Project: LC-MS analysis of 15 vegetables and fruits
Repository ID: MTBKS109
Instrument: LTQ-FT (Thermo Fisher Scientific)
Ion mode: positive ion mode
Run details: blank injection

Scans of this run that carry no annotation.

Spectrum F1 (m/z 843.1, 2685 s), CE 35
<moz>812.1 814.1 824.5 825.5</moz>
<height>9 11 100 11</height>

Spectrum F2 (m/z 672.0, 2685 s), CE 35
<moz>221.1 319.1 329.1 337.8 339.7 359.2 367.2 382.1 417.1 463.0 471.5 513.0 526.9 575.2 575.9 578.2 596.5 609.1 627.3 642.3 647.1 653.8</moz>
<height>74 55 67 78 92 27 19 50 81 42 58 49 30 37 38 22 100 84 54 77 32 60</height>

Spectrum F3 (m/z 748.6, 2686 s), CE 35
<moz>283.5 325.2 363.3 475.7 507.5 516.0 582.0 687.1 696.4 702.3 704.3 711.8 713.7 726.5 729.6 730.8 735.0</moz>
<height>11 63 31 55 12 18 33 25 10 25 30 10 31 47 24 58 100</height>

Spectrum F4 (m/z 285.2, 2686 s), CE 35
<moz>95.1 123.0 147.0 155.0 169.1 171.9 187.0 189.1 197.1 201.0 211.2 213.0 222.9 225.1 227.1 229.1 239.1 243.1 244.0 257.2 267.1 268.1</moz>
<height>6 33 35 20 9 6 7 20 68 8 13 10 9 28 9 14 9 67 10 11 100 8</height>

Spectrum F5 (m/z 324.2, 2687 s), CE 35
<moz>212.0 268.1</moz>
<height>3 100</height>

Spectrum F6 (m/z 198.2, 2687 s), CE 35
<moz>66.9 68.9 71.0 71.8 78.9 80.9 82.8 85.9 92.8 95.0 96.9 99.9 106.9 109.0 110.3 111.0 114.0 120.3 121.0 125.0 128.0 180.0</moz>
<height>21 52 13 17 15 43 99 20 48 56 100 47 67 16 17 32 44 13 51 22 29 33</height>

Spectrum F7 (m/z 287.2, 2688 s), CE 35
<moz>145.0 149.1 163.0 175.0 180.4 185.0 199.1 209.1 213.0 223.1 225.0 231.2 241.2 243.1 245.1 245.9 251.2 259.1 268.6 269.2 270.0 270.9</moz>
<height>10 11 10 7 6 5 14 5 17 7 8 9 12 11 7 28 16 9 30 100 10 8</height>

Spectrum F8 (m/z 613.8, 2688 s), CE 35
<moz>177.0 306.4 307.5 309.0 309.6 349.3 355.1 373.7 436.0 455.1 473.1 492.8 502.7 551.2 567.8 572.6 573.2 593.9 595.1 596.1 605.3 613.6</moz>
<height>12 18 65 57 15 45 14 16 16 17 15 47 15 37 36 18 13 16 100 80 75 41</height>

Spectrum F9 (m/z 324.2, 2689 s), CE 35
<moz>212.1 268.1</moz>
<height>3 100</height>

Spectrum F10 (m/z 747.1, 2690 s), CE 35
<moz>309.8 388.4 458.8 484.4 496.2 497.2 520.7 547.0 598.4 652.9 669.7 685.0 692.0 700.8 703.7 719.9 728.7</moz>
<height>21 16 22 46 100 24 22 19 34 34 18 23 53 25 28 33 59</height>

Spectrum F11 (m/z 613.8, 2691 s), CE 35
<moz>306.2 307.3 308.4 349.8 350.9 361.9 380.3 415.3 455.2 457.7 473.3 517.3 550.8 554.3 568.0 571.6 577.2 593.0 595.5 597.2 599.0 613.4</moz>
<height>11 100 23 5 3 4 5 10 5 11 8 2 5 5 6 3 4 3 8 4 4 4</height>

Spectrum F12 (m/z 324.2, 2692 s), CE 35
<moz>212.1 268.1</moz>
<height>3 100</height>
